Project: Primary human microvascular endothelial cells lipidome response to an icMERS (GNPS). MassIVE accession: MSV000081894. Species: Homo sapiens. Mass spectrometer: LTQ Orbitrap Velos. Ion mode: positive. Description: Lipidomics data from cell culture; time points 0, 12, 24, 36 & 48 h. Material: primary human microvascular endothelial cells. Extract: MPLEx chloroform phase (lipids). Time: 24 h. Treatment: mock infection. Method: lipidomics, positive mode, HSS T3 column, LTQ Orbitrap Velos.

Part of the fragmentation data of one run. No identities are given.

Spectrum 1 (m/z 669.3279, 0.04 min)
TOP (over 50%): [652.2891 295.2757]
HIGH (20 to 50%): [339.9758]
MID (5 to 20%): [277.2295 651.1730]
LOW (up to 5%): [293.9246 180.8785 650.2130 484.3934 647.0917 510.6865 193.2316 437.0556 633.1019 611.6980 338.9113 631.9615 167.1599 207.0370 539.2786]

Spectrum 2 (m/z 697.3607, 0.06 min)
TOP (over 50%): [323.2781 680.4106]
HIGH (20 to 50%): [340.0419 679.5640 305.3419]
MID (5 to 20%): [678.6461]
LOW (up to 5%): [653.0855 557.4635 661.5129 193.1760 612.8331 165.1131 512.3931 676.7972 591.6916 335.3003 497.4114 598.2477 635.8166 668.6370 578.5125 689.0408]

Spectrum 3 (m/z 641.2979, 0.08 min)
TOP (over 50%): [624.1699 267.1913]
MID (5 to 20%): [339.9247 622.7448]
LOW (up to 5%): [249.0228 621.4705 136.9737 455.9983 553.2697 386.6516 578.3167 582.8998 341.9076 445.8055 606.6248 543.5402 153.0904]

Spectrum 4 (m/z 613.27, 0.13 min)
TOP (over 50%): [596.1816]
HIGH (20 to 50%): [239.2229 595.2426]
MID (5 to 20%): [340.0024 358.0640 355.0757 594.1963 357.1273 557.3688 309.0555 356.1022 550.3378 359.0818 569.0799 353.0151 574.8242 370.9322 324.1065 528.7482]
LOW (up to 5%): [578.6260 209.9389 238.2162]

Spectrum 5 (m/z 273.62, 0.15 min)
TOP (over 50%): [257.0701]
MID (5 to 20%): [239.1351 197.1611 169.0755 205.9110 255.1391 231.0617 228.8655 193.1583 240.1510 226.1263 165.0085 158.9523 109.0025 170.2108]
LOW (up to 5%): [257.7531 222.2576 269.0050 233.2160 183.1707 263.1422 172.8049]

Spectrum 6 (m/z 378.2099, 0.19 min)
TOP (over 50%): [361.1670 359.9931 315.1614 111.0644 333.3212 97.0917 123.0249]
HIGH (20 to 50%): [231.1732 115.1264 343.1314 109.0740 136.9828 113.0243 125.0093 211.0170 272.7081 274.9310 290.8679 355.1645 131.0304 160.8421 248.2022]

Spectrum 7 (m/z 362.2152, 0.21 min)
TOP (over 50%): [344.9336]
HIGH (20 to 50%): [317.1736 99.1355 299.2212]
MID (5 to 20%): [112.8655 232.1475 318.0649 97.0643 169.0916 274.1844 302.1859 122.8653 157.1270 129.1367 343.7241 181.0612 196.9213 315.9500 294.8954 189.2234 153.0930 297.3631]

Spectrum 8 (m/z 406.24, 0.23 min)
TOP (over 50%): [276.1577 361.0797 343.2556]
HIGH (20 to 50%): [389.2348 388.4016 115.0006 325.1785 346.1755 186.8195]
MID (5 to 20%): [113.0446 371.3354 156.8810 98.9412 301.1237 206.2417 292.9790 243.0933 355.0658 123.0653 308.8496 275.0945 327.2175]

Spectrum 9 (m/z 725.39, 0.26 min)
TOP (over 50%): [351.2866 708.1741]
HIGH (20 to 50%): [339.9877 333.2136]
MID (5 to 20%): [706.6669 540.4243 321.1960 622.7518 671.9724 595.5629 443.2735 678.6228 187.0705 594.4726 341.1304 577.4479 181.0927 683.2314 410.0234 352.2235 423.2148 607.2947]

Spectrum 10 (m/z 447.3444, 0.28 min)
TOP (over 50%): [289.1334 141.1315]
HIGH (20 to 50%): [85.0620 307.2045]
MID (5 to 20%): [99.1337 430.2008 431.1814 429.1304 402.2602 384.2625 149.0240]
LOW (up to 5%): [140.0442 403.1178 389.0487 342.2933 167.0804 359.1252 412.1774 425.8152 347.1915 174.0061 401.3574]

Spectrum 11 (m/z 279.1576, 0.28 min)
TOP (over 50%): [149.0226]
MID (5 to 20%): [279.1556 162.7963 275.7463 241.8217]

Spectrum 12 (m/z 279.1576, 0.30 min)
TOP (over 50%): [205.0385]
HIGH (20 to 50%): [148.9907]
MID (5 to 20%): [261.1440 262.0987]
LOW (up to 5%): [243.2010 167.0310 238.0812 123.0643 179.1319 208.8798 109.0611 219.2475 206.1166 197.1258 139.0721 201.1654 233.2621]

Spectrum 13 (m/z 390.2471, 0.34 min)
TOP (over 50%): [345.1195 327.1549]
HIGH (20 to 50%): [260.2133 373.2422 330.1563]
MID (5 to 20%): [372.1828 113.0539 197.0728 306.2681 309.2513 316.2734 219.0808 140.9890 169.1395 227.1834 302.3102 287.1626 187.1808 207.1354 183.1112 123.0745 224.9867]

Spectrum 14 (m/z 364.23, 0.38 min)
TOP (over 50%): [301.2299 346.2776 319.1474 251.1930 123.1475]
HIGH (20 to 50%): [169.1825 101.0202 347.1306 234.1388 125.0717 233.1927 260.9395]
MID (5 to 20%): [201.0718 283.1198 289.9531 95.1183 157.1659 267.3361 276.2237 273.1914 313.2033 266.2318]

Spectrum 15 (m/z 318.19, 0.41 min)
TOP (over 50%): [301.1782]
HIGH (20 to 50%): [273.2492 157.1575]
MID (5 to 20%): [255.2103 300.1468 97.1124 215.0819 115.0533 99.1258 112.9313 283.1467 143.1844 261.1846 276.8344 183.1967]
LOW (up to 5%): [127.1378 178.1625 171.0394 162.8689 168.1296 241.0136 82.9840]

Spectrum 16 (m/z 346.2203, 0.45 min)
TOP (over 50%): [329.2023 301.2913 328.2954 311.1781]
HIGH (20 to 50%): [295.1277 216.1460 181.2265]
MID (5 to 20%): [141.1445 283.1561 266.0583 155.0624 99.0601 201.0143 135.0867 123.1393 202.0364 318.3854 198.1791 214.8878 231.1071 129.0349 271.2294]

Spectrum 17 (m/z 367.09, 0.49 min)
TOP (over 50%): [308.9935]
HIGH (20 to 50%): [340.0327 349.2363]
MID (5 to 20%): [331.3174 308.0069]
LOW (up to 5%): [167.1597 307.0962 339.1559 321.1017 293.1810 265.2458 350.1375 169.1158 165.0209 137.1671 123.0325 237.1497 234.9857 267.1628 195.1758 220.9737]

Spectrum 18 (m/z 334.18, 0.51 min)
TOP (over 50%): [317.1516 316.2372 170.9820 289.2822]
HIGH (20 to 50%): [113.0934 169.1542 299.2817 267.2304 271.1662 217.2492 290.2312 242.9635 137.0711 203.1135]
MID (5 to 20%): [260.2933 139.0462 152.9940 141.1500 250.2887 225.2819 253.2479 155.0473]

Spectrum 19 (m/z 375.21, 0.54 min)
TOP (over 50%): [293.1796 358.2256]
HIGH (20 to 50%): [302.1941 357.2852 330.2382]
MID (5 to 20%): [157.9384 359.0416 315.0358 292.2324 195.1554 286.0301 283.9763 318.1935 312.2556 316.3721 317.1884 302.9461 340.1522 99.0980 291.0291 331.1782 280.0667]

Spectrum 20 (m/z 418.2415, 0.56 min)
TOP (over 50%): [401.1313]
HIGH (20 to 50%): [402.2378 375.2200 359.2034]
MID (5 to 20%): [275.1824 213.1315 374.2344 345.2121 141.1831 123.0000 311.2884 154.8863 384.3332 271.0454 317.1765 197.1696 149.0385 238.0287 383.2576 376.1205 398.2569 391.3000]

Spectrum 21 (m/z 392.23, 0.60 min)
TOP (over 50%): [374.2524 375.1918]
HIGH (20 to 50%): [280.1207 148.9910 279.1348 150.1035 113.0795 329.1486 347.0828]
MID (5 to 20%): [99.0879 167.0279 308.2439 262.1723 115.0905 357.3628 313.3253 127.1414 295.2396 157.1183 187.1976 131.0454 289.2882]

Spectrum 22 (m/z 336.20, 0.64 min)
TOP (over 50%): [318.2194 319.1869 273.1177]
HIGH (20 to 50%): [291.2029 206.2232 123.1125]
MID (5 to 20%): [165.2003 233.1619 255.1154 138.1378 301.3475 292.0292 290.3496 261.3028 170.1279 270.3363 288.2597 297.8640 232.0057 162.1731 105.1347 219.1356]

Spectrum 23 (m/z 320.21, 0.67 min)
TOP (over 50%): [303.1797]
HIGH (20 to 50%): [257.1781 275.1056 302.0088 99.0970 241.2358 115.0939]
MID (5 to 20%): [285.1465 232.0344 142.9453 253.1057 157.1360 187.0219 304.1390 263.1409 237.1997 97.0441 277.0404 292.2669 245.1085 183.1462 159.2043]

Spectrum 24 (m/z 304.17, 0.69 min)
TOP (over 50%): [287.1021 286.3269]
HIGH (20 to 50%): [241.1251 110.9814 259.0985]
MID (5 to 20%): [119.0987 262.7793 245.0849 185.1692 243.9023 269.1195 141.0648 260.0084 242.0573 138.9220 123.0854 158.9907 101.0324 206.1372 173.0267 115.0354 214.2361]

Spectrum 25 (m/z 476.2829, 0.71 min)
TOP (over 50%): [460.2039 459.1763]
HIGH (20 to 50%): [432.1464 403.1843 418.9363 421.2124]
MID (5 to 20%): [440.9615 416.4032 414.3264 431.2603 219.1126 386.1806 271.1460 433.8934 419.9007 433.1576 341.2070 268.9548 354.1407 347.2611 461.3933 426.3280]

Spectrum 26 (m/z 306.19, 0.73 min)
TOP (over 50%): [289.1310 288.1125]
HIGH (20 to 50%): [261.2324]
MID (5 to 20%): [100.9779 183.1280 109.0620 229.0641 271.2079 188.0079 211.0873 251.1750 290.0658 193.0265 260.1990 224.2318 185.0972 177.0594 179.1696 152.1315 270.3393 215.2727 99.1333]

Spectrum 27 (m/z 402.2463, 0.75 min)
TOP (over 50%): [385.2765 386.2405 329.1487 358.2669]
HIGH (20 to 50%): [359.0701 343.0669 340.3072 366.1545 361.3374 367.3144 271.2552 311.2034 273.1649 301.0535]
MID (5 to 20%): [313.1048 283.0938 339.3785 357.1417 227.1182 369.2988 284.2883 209.1784]

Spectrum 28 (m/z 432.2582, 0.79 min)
TOP (over 50%): [415.0774 416.1607]
HIGH (20 to 50%): [289.2134 321.0507 388.4738 127.1657 373.0898 389.7731 310.9801 376.1226 275.2915 307.2008 370.4270]
MID (5 to 20%): [299.2071 319.1506 286.9278 369.1655 374.0339 375.2383 99.1385 405.3724 327.1828]

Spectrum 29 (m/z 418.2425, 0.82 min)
TOP (over 50%): [401.1891 373.1143 400.2898 383.3163]
HIGH (20 to 50%): [355.2606 169.0653 99.0948 152.9579]
MID (5 to 20%): [313.0912 288.0643 358.1836 320.3379 141.0756 123.0844 357.0592 215.1769 154.9875 344.3130 113.0338 137.0462 121.1434 327.3177]

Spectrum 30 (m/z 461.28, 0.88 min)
TOP (over 50%): [443.2093 444.4370]
HIGH (20 to 50%): [416.2334 303.1644 403.0052 289.2116 155.0216 141.1640 340.7808 364.0125 398.2622 417.1974]
MID (5 to 20%): [123.1244 331.1441 99.1063 251.9756 337.2659 363.0990 302.3539 158.0385 426.4405 185.1467]
